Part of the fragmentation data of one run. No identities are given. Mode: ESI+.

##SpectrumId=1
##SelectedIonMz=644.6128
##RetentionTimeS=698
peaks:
{158.9626, 10}  {226.8623, 9}  {253.0667, 8}  {264.2692, 58}  {264.9737, 9}  {265.2726, 17}  {265.9688, 9}  {267.0113, 8}
{271.1231, 9}  {282.2831, 17}  {303.1953, 11}  {366.3799, 8}  {388.2544, 8}  {405.1335, 11}  {406.1874, 8}  {437.2235, 8}
{439.3101, 9}  {440.9503, 8}  {447.2139, 8}  {448.1442, 8}  {457.3597, 8}  {473.2634, 9}  {498.8942, 9}  {539.8967, 8}
{579.5019, 9}  {612.6097, 10}  {629.6010, 9}  {630.3301, 9}  {630.6179, 100}  {630.6997, 9}  {631.6126, 14}  {641.4125, 10}
{641.5167, 35}  {642.4028, 9}  {642.5149, 45}  {642.7125, 11}

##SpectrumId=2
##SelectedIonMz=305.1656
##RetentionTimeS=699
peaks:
{107.0912, 22}  {116.8506, 30}  {131.1016, 27}  {132.9876, 24}  {155.1107, 35}  {158.9724, 23}  {164.1180, 26}  {167.8215, 27}
{264.3034, 27}  {271.3325, 21}  {289.1988, 22}  {294.3403, 47}  {302.1319, 22}  {303.1101, 68}  {303.1434, 100}  {303.2053, 42}

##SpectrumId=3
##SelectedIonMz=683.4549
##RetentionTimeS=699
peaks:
{133.0863, 15}  {140.9851, 17}  {190.9625, 14}  {209.1182, 14}  {217.1135, 18}  {226.9475, 15}  {239.0772, 15}  {278.1783, 16}
{287.1421, 14}  {303.1464, 15}  {360.8068, 24}  {411.3071, 15}  {420.8842, 28}  {455.3021, 14}  {463.2536, 18}  {481.2598, 18}
{486.2920, 19}  {511.3864, 15}  {514.2202, 15}  {517.1205, 15}  {533.2369, 20}  {578.2949, 15}  {593.0273, 17}  {593.7203, 18}
{597.0990, 16}  {597.3285, 18}  {597.5172, 18}  {613.3420, 29}  {615.4901, 100}  {616.5013, 30}  {643.3373, 15}  {652.8741, 21}
{679.5219, 14}  {680.6525, 17}  {681.3793, 18}  {681.4509, 20}

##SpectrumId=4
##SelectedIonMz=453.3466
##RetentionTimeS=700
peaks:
{162.8842, 8}  {172.8717, 7}  {187.0368, 100}  {188.0377, 19}  {196.0044, 7}  {205.0489, 6}  {209.0405, 7}  {213.1827, 7}
{216.7823, 7}  {226.9488, 8}  {238.2872, 8}  {258.9615, 7}  {283.2715, 9}  {292.9493, 9}  {293.0685, 6}  {363.1458, 8}
{369.2677, 9}  {372.8547, 8}  {377.7919, 6}  {382.3154, 8}  {391.1915, 9}  {403.1451, 7}  {411.3198, 16}  {415.2380, 7}
{415.9884, 6}  {424.1474, 6}  {434.0213, 8}  {436.7902, 7}  {450.2029, 9}  {450.3783, 6}  {451.2148, 16}  {451.2453, 16}
{451.3752, 7}

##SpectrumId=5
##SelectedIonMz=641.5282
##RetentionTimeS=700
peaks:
{124.1128, 4}  {129.9877, 5}  {133.0839, 4}  {142.0952, 5}  {171.9157, 4}  {173.0758, 5}  {221.1332, 4}  {237.1829, 5}
{259.1953, 5}  {277.0328, 4}  {287.1420, 5}  {299.0074, 5}  {311.2884, 5}  {329.2342, 5}  {330.8607, 7}  {351.9732, 5}
{375.1937, 5}  {375.2595, 4}  {430.9059, 5}  {437.0064, 5}  {438.1217, 6}  {506.8702, 4}  {560.3799, 4}  {571.3006, 4}
{571.4259, 8}  {603.4345, 4}  {608.2636, 4}  {608.3557, 5}  {609.1618, 5}  {611.3242, 5}  {616.1790, 4}  {619.3981, 5}
{638.3892, 6}  {638.4415, 5}  {639.4074, 100}  {639.8890, 5}

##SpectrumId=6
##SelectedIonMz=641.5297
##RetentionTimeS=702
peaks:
{108.0547, 5}  {122.0951, 5}  {151.0419, 5}  {156.0734, 4}  {198.9482, 4}  {226.9607, 5}  {265.9520, 4}  {265.9780, 4}
{284.2567, 6}  {287.1456, 4}  {304.9758, 8}  {311.2918, 5}  {337.4173, 4}  {339.2911, 4}  {345.1427, 4}  {349.1682, 5}
{366.3793, 5}  {416.0938, 4}  {430.8067, 4}  {465.4311, 4}  {512.5925, 6}  {534.6663, 4}  {545.4988, 4}  {555.2112, 5}
{576.4397, 4}  {578.8687, 4}  {586.5430, 4}  {593.5841, 5}  {637.3962, 4}  {638.2195, 9}  {639.2087, 11}  {639.3468, 6}
{639.4047, 100}  {639.5892, 5}

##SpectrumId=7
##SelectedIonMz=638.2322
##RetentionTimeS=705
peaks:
{110.0512, 17}  {147.0806, 17}  {158.9694, 33}  {189.0811, 17}  {223.8306, 16}  {226.9498, 100}  {239.2400, 20}  {268.2977, 29}
{275.0447, 23}  {287.1553, 16}  {294.9377, 17}  {312.3105, 18}  {336.3109, 18}  {339.2852, 32}  {340.2994, 16}  {362.9261, 82}
{371.1202, 16}  {375.2054, 19}  {402.9452, 24}  {414.3100, 21}  {430.9068, 26}  {432.9152, 17}  {433.9672, 18}  {482.3074, 23}
{498.9020, 28}  {501.9239, 19}  {544.8345, 19}  {569.3134, 51}  {579.3713, 18}  {602.5166, 21}  {624.4983, 20}  {634.4581, 16}
{634.5013, 16}  {635.4598, 24}  {636.1132, 29}  {636.3468, 21}

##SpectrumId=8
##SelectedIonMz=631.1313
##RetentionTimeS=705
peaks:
{151.0736, 31}  {155.1056, 31}  {158.9661, 59}  {173.0783, 27}  {176.2175, 34}  {189.0510, 27}  {195.0640, 27}  {221.1331, 29}
{228.0951, 30}  {244.9604, 28}  {252.2678, 33}  {264.2677, 49}  {348.2505, 32}  {362.9236, 78}  {366.3753, 25}  {371.1163, 29}
{401.0665, 37}  {428.9546, 29}  {430.9112, 100}  {433.2339, 29}  {447.2466, 33}  {449.1545, 25}  {477.2873, 27}  {488.3249, 27}
{495.1099, 29}  {495.8362, 28}  {517.1970, 25}  {545.2944, 27}  {588.3270, 28}  {598.4166, 32}  {609.7559, 36}  {617.4286, 24}
{629.4449, 34}  {629.5376, 25}

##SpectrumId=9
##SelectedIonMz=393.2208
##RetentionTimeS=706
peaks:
{131.8384, 71}  {147.0660, 90}  {149.0243, 58}  {163.1002, 100}  {165.1315, 62}  {268.1305, 62}  {280.0097, 93}  {283.0775, 50}
{302.1601, 82}  {321.9972, 57}  {364.8085, 56}  {378.9753, 50}  {382.2755, 62}  {390.1811, 57}  {391.1878, 61}  {391.2663, 47}
{391.3019, 51}

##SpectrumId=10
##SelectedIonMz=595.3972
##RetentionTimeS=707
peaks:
{129.9868, 25}  {150.1337, 24}  {155.0660, 22}  {156.0859, 24}  {179.1613, 27}  {183.0945, 23}  {186.1002, 27}  {216.9229, 21}
{226.9556, 23}  {231.0946, 24}  {269.0041, 34}  {294.9447, 24}  {322.3434, 21}  {339.2105, 24}  {366.6955, 22}  {380.2398, 21}
{389.0382, 27}  {394.8832, 26}  {398.6558, 21}  {410.7987, 25}  {429.3628, 27}  {430.3899, 21}  {430.9142, 22}  {463.0051, 25}
{492.0604, 24}  {505.4246, 22}  {509.2758, 34}  {515.5652, 28}  {525.2908, 100}  {528.3598, 23}  {532.7866, 24}  {558.8410, 29}
{592.3922, 22}  {592.8962, 23}  {593.3613, 41}  {593.4531, 29}

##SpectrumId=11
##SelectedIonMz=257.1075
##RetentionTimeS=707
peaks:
{111.0784, 57}  {126.9257, 63}  {138.1576, 83}  {173.0575, 51}  {178.1189, 86}  {188.0867, 76}  {189.1003, 69}  {192.0224, 57}
{197.9758, 67}  {211.1311, 100}  {215.0663, 60}  {226.1373, 60}  {239.1423, 73}  {255.1181, 76}  {255.1880, 51}

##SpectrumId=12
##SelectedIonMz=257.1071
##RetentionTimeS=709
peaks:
{128.8423, 59}  {129.9875, 54}  {139.1437, 47}  {151.0906, 41}  {158.9772, 41}  {166.0733, 47}  {167.0890, 90}  {180.8506, 48}
{199.1192, 36}  {213.0111, 55}  {237.2224, 39}  {239.1498, 100}  {240.1577, 35}  {248.8893, 26}  {255.1558, 49}  {255.1917, 40}

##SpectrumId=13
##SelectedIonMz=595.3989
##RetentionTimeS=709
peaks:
{121.1123, 65}  {142.0641, 68}  {158.9613, 61}  {186.0782, 61}  {186.1298, 87}  {189.1301, 58}  {226.9497, 63}  {230.1064, 63}
{238.9445, 57}  {253.0691, 61}  {283.2610, 67}  {313.2673, 58}  {323.2222, 66}  {331.1787, 61}  {333.9506, 54}  {365.3209, 57}
{393.2003, 73}  {405.7251, 66}  {418.3446, 72}  {420.1696, 58}  {445.3758, 61}  {456.8393, 73}  {459.1469, 77}  {465.7955, 54}
{469.2436, 70}  {471.2774, 79}  {499.2749, 60}  {500.4492, 54}  {509.3270, 58}  {525.2817, 87}  {526.2863, 60}  {529.3244, 57}
{592.3860, 91}  {593.4003, 100}  {593.5093, 71}  {593.8792, 71}

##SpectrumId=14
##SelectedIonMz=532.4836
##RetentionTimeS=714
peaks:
{121.9943, 63}  {157.9908, 56}  {165.0855, 47}  {193.0909, 45}  {226.9518, 53}  {227.1199, 42}  {245.8521, 44}  {266.9656, 37}
{270.9690, 47}  {280.7860, 39}  {296.1385, 59}  {308.1691, 37}  {319.2401, 53}  {348.8639, 36}  {362.3466, 39}  {363.1609, 49}
{414.8007, 41}  {430.9228, 73}  {445.1879, 41}  {471.8034, 39}  {485.4940, 36}  {495.3629, 46}  {496.3419, 36}  {497.3175, 44}
{518.9683, 35}  {523.3556, 44}  {529.3232, 44}  {529.4034, 42}  {529.8176, 100}  {530.3251, 63}  {530.3651, 48}  {530.8301, 38}

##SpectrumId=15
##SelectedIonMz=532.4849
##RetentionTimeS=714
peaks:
{126.1426, 28}  {135.0860, 30}  {226.9527, 100}  {227.2040, 29}  {243.9375, 24}  {257.1370, 31}  {257.9320, 29}  {274.1880, 43}
{359.2670, 24}  {367.1837, 24}  {382.1202, 28}  {391.1173, 30}  {399.1451, 26}  {415.6725, 24}  {423.3781, 28}  {426.1786, 26}
{430.8487, 30}  {430.9229, 24}  {433.2016, 26}  {452.3782, 24}  {454.7933, 27}  {461.0942, 30}  {463.7895, 28}  {473.2243, 29}
{485.3628, 24}  {489.4211, 27}  {497.5885, 24}  {521.0009, 31}  {524.8862, 27}  {529.3177, 59}  {529.8215, 77}  {530.3287, 27}
{530.3834, 31}  {530.4702, 35}

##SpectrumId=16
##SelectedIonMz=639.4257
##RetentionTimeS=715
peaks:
{129.9840, 31}  {160.9680, 29}  {170.1155, 35}  {184.1407, 28}  {186.1013, 36}  {188.1470, 36}  {226.9518, 66}  {237.1158, 29}
{261.1338, 30}  {284.2706, 36}  {325.0641, 33}  {348.3509, 32}  {364.9326, 36}  {366.3760, 28}  {440.9544, 34}  {461.8079, 34}
{463.1984, 28}  {501.9560, 28}  {502.9570, 30}  {514.4733, 32}  {532.4702, 100}  {553.2825, 31}  {568.2922, 39}  {569.3122, 71}
{570.3130, 59}  {573.3953, 32}  {576.9566, 30}  {601.5121, 29}  {601.5560, 28}  {602.5079, 42}  {623.4161, 31}  {635.3998, 32}
{636.1021, 29}  {636.3680, 35}  {637.4219, 33}  {637.5530, 30}

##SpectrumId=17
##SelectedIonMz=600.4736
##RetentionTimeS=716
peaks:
{157.0767, 7}  {158.9663, 7}  {200.9456, 7}  {226.9516, 8}  {233.1132, 11}  {257.1016, 9}  {294.9378, 10}  {314.2897, 9}
{320.2488, 10}  {320.9482, 8}  {325.0637, 9}  {326.2987, 6}  {362.9184, 7}  {404.0443, 7}  {405.1282, 7}  {405.1608, 11}
{415.2624, 7}  {416.8165, 7}  {428.9424, 7}  {430.9142, 16}  {435.1660, 7}  {490.8783, 7}  {498.9022, 8}  {499.7113, 7}
{511.2647, 8}  {529.3782, 8}  {529.8333, 11}  {532.4682, 100}  {533.4761, 35}  {534.4779, 14}  {562.3596, 10}  {563.3083, 6}
{597.3152, 8}  {597.3792, 22}  {598.2983, 11}  {598.3867, 13}

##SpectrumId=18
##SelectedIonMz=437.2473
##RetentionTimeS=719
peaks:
{197.7738, 65}  {215.0804, 76}  {232.9730, 74}  {239.1504, 72}  {253.1670, 81}  {265.9580, 91}  {298.9723, 93}  {300.9703, 65}
{304.1476, 78}  {304.9634, 83}  {309.1048, 94}  {335.1620, 67}  {339.9686, 81}  {350.6636, 72}  {402.3497, 96}  {402.7489, 100}
{434.2134, 78}  {435.6549, 74}

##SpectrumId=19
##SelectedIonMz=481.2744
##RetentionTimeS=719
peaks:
{141.1006, 45}  {145.9603, 55}  {171.0061, 45}  {173.0754, 52}  {182.9111, 45}  {210.0249, 51}  {210.1143, 65}  {263.0977, 75}
{265.1605, 52}  {275.1630, 59}  {307.1526, 40}  {309.0034, 48}  {311.2000, 60}  {315.0619, 44}  {315.1431, 58}  {345.0681, 53}
{345.2122, 38}  {365.2142, 68}  {407.2932, 48}  {415.9834, 74}  {421.3568, 42}  {438.3605, 41}  {439.3584, 52}  {441.3032, 69}
{442.2949, 49}  {456.6646, 41}  {456.9070, 41}  {478.2418, 45}  {478.2823, 40}  {478.4041, 51}  {479.2607, 100}  {479.3900, 39}

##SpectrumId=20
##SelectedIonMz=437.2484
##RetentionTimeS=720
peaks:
{95.0710, 51}  {111.0446, 46}  {151.0978, 30}  {165.0166, 50}  {236.9863, 29}  {263.7370, 66}  {301.9691, 43}  {320.8692, 39}
{341.1876, 48}  {363.9226, 30}  {369.0719, 38}  {375.0429, 47}  {394.2224, 42}  {434.2815, 32}  {435.2130, 100}  {435.2895, 31}

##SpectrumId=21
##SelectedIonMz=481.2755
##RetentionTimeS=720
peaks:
{137.0954, 27}  {173.0519, 25}  {175.0650, 19}  {219.1492, 27}  {226.9573, 28}  {255.9125, 19}  {266.9648, 28}  {275.1036, 26}
{278.1776, 23}  {278.9015, 27}  {316.9611, 32}  {317.1311, 27}  {343.2338, 27}  {347.1371, 21}  {347.9679, 26}  {371.1157, 26}
{400.1499, 25}  {407.2049, 25}  {410.1569, 23}  {411.1608, 22}  {411.2697, 23}  {413.2652, 29}  {417.2910, 24}  {419.1218, 29}
{437.2509, 20}  {438.3448, 51}  {439.3513, 28}  {441.2967, 100}  {442.2980, 21}  {451.2644, 24}  {456.3501, 21}  {474.7906, 25}
{478.1822, 24}  {478.7784, 24}  {479.2530, 21}  {479.3358, 33}

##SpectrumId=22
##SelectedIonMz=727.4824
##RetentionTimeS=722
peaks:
{119.0869, 83}  {156.9469, 64}  {156.9843, 79}  {158.9622, 100}  {184.0721, 73}  {226.9511, 64}  {232.9094, 64}  {259.1213, 64}
{259.1629, 84}  {265.1866, 67}  {298.2575, 84}  {349.2274, 87}  {351.1111, 79}  {362.9179, 76}  {363.1755, 86}  {395.3098, 64}
{430.9159, 65}  {431.8930, 71}  {456.9287, 67}  {459.9147, 71}  {492.1568, 83}  {559.4989, 89}  {595.8687, 71}  {606.2822, 65}
{608.8861, 84}  {611.9188, 73}  {641.5159, 86}  {644.9166, 92}  {657.3847, 86}  {701.1148, 75}  {702.8754, 68}  {719.8282, 86}
{724.4205, 78}  {725.2401, 81}  {725.3954, 65}  {725.7116, 76}

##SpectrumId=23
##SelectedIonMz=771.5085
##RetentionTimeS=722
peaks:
{113.9291, 13}  {146.9831, 12}  {165.0161, 13}  {184.0727, 15}  {195.0000, 10}  {226.9523, 100}  {231.0762, 13}  {261.1138, 12}
{265.9550, 21}  {266.9650, 12}  {289.2559, 10}  {300.0640, 13}  {329.1111, 12}  {356.3383, 12}  {362.9239, 22}  {381.3690, 10}
{430.9120, 33}  {469.9439, 11}  {486.3789, 16}  {498.8998, 53}  {545.3311, 12}  {557.3645, 10}  {563.3077, 11}  {566.8800, 17}
{567.8829, 11}  {570.9069, 12}  {634.9017, 16}  {635.8851, 10}  {642.5997, 11}  {702.8564, 12}  {721.5693, 10}  {734.4091, 10}
{753.8973, 14}  {769.4510, 14}  {769.5432, 19}  {769.6011, 17}

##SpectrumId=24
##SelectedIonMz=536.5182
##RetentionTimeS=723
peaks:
{109.0268, 3}  {110.0950, 3}  {119.0826, 3}  {123.0048, 3}  {128.8695, 4}  {145.1037, 3}  {156.8871, 3}  {160.1156, 4}
{169.8195, 3}  {190.0424, 3}  {213.1884, 3}  {226.9529, 3}  {236.2347, 5}  {243.1205, 3}  {250.2505, 13}  {261.9312, 4}
{262.2527, 77}  {263.2078, 4}  {263.2580, 22}  {264.2656, 14}  {265.2716, 4}  {265.9602, 11}  {269.1181, 3}  {280.2619, 25}
{281.2672, 5}  {282.2794, 3}  {316.7986, 3}  {470.0089, 3}  {488.4872, 4}  {500.4836, 16}  {501.4830, 12}  {509.1478, 4}
{518.4915, 100}  {519.4926, 56}  {519.5931, 3}  {520.4996, 12}

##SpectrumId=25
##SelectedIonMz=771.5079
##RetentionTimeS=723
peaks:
{108.0836, 10}  {145.9677, 9}  {158.9621, 16}  {184.0701, 12}  {195.1335, 9}  {218.2756, 8}  {226.9500, 100}  {245.1223, 9}
{311.9270, 8}  {313.2816, 9}  {359.0061, 8}  {362.9222, 15}  {394.1993, 8}  {413.2698, 8}  {428.1678, 10}  {430.9147, 15}
{496.9707, 9}  {498.8964, 31}  {499.9005, 8}  {500.8973, 8}  {518.8541, 9}  {559.4992, 9}  {566.8854, 22}  {567.8690, 9}
{581.2739, 9}  {634.5111, 11}  {634.8842, 14}  {636.4570, 9}  {670.0137, 11}  {701.6157, 9}  {703.4666, 12}  {746.1718, 9}
{767.4395, 9}  {767.5663, 9}  {769.4522, 13}  {769.5947, 8}

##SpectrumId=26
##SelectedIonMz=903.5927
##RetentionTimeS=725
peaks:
{144.9264, 11}  {146.9871, 11}  {158.9623, 22}  {204.9701, 9}  {218.9199, 9}  {226.9522, 100}  {281.0457, 11}  {294.9411, 14}
{302.9696, 10}  {336.9314, 11}  {362.9294, 34}  {380.9227, 9}  {413.9254, 9}  {430.9214, 15}  {431.9140, 9}  {436.9439, 11}
{459.8895, 11}  {471.3427, 12}  {485.4014, 11}  {498.8985, 28}  {515.1179, 9}  {566.8632, 11}  {628.1728, 9}  {634.8720, 21}
{649.5229, 16}  {702.8662, 17}  {760.8679, 10}  {768.9120, 10}  {770.8409, 33}  {773.4960, 13}  {776.5106, 9}  {780.9186, 10}
{821.3464, 10}  {834.5841, 13}  {899.5977, 9}  {901.7427, 11}

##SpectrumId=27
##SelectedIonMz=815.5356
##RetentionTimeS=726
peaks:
{129.0683, 34}  {146.9838, 35}  {158.9623, 36}  {184.0732, 61}  {200.9595, 45}  {226.9556, 76}  {239.2368, 48}  {248.0182, 40}
{265.2633, 71}  {265.9695, 100}  {266.1790, 36}  {268.9581, 39}  {297.2140, 35}  {304.9673, 39}  {343.2158, 37}  {361.9901, 48}
{381.2969, 37}  {401.9273, 37}  {430.9189, 36}  {456.3251, 50}  {475.9406, 36}  {508.6809, 36}  {529.2880, 36}  {535.4850, 39}
{538.4401, 35}  {556.8669, 37}  {557.3928, 40}  {583.8619, 38}  {610.9253, 60}  {676.5437, 35}  {680.8871, 36}  {695.8781, 36}
{748.4939, 34}  {795.8159, 34}  {810.9903, 42}  {813.5085, 55}

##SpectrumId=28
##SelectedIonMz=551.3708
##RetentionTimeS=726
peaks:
{129.9852, 31}  {158.9622, 55}  {185.0431, 24}  {194.8778, 23}  {199.0997, 35}  {200.0946, 27}  {209.0460, 25}  {209.1208, 34}
{228.9551, 23}  {244.1452, 28}  {268.2734, 25}  {273.2131, 23}  {280.0758, 25}  {281.9301, 28}  {311.9308, 24}  {322.3788, 26}
{326.3919, 32}  {348.2281, 23}  {351.1411, 31}  {400.1424, 22}  {465.2462, 51}  {477.1262, 27}  {481.2622, 100}  {482.2687, 23}
{494.6538, 26}  {500.2090, 28}  {503.2348, 29}  {504.8741, 26}  {504.9903, 24}  {524.6252, 26}  {535.5126, 24}  {545.9075, 22}
{548.8305, 28}  {549.2692, 24}  {549.3436, 27}  {549.7864, 25}

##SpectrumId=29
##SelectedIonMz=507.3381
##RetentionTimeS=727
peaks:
{118.9979, 35}  {155.0659, 45}  {179.1052, 40}  {182.8763, 35}  {200.0946, 57}  {209.1208, 55}  {209.1553, 55}  {216.9168, 37}
{226.9576, 57}  {245.1005, 45}  {255.7187, 36}  {264.3030, 39}  {265.9633, 51}  {287.1451, 44}  {298.8763, 38}  {300.9712, 41}
{307.9485, 45}  {340.3874, 36}  {385.1275, 39}  {400.2300, 35}  {419.2201, 50}  {421.2470, 36}  {437.2344, 76}  {438.2442, 47}
{439.2422, 39}  {441.7767, 48}  {459.2048, 46}  {459.3773, 42}  {461.0803, 46}  {461.1956, 48}  {504.3178, 100}  {504.4003, 36}
{505.1423, 41}  {505.2809, 41}  {505.3485, 63}  {505.4017, 44}

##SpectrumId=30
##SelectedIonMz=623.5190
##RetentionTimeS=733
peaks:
{158.9648, 66}  {175.1495, 82}  {204.0227, 98}  {226.9517, 67}  {231.1670, 66}  {236.2430, 69}  {264.2740, 75}  {265.2775, 95}
{295.2076, 93}  {314.9812, 75}  {339.2872, 80}  {363.3048, 90}  {363.9498, 100}  {448.8088, 57}  {519.3438, 84}  {574.3636, 59}
{575.5896, 57}  {604.6182, 64}  {605.5823, 61}  {620.3934, 84}  {620.5322, 67}  {620.5817, 79}

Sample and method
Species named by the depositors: Homo sapiens
Mass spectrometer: maXis
Preparation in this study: Samples extracted with ethyl acetate or methanol; analysed by LC-MS/MS on a maXis qTOF instrument.
This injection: clinical group: cystic fibrosis; extract: ethyl acetate
Data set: Lung cysticFibrosis tandemMS
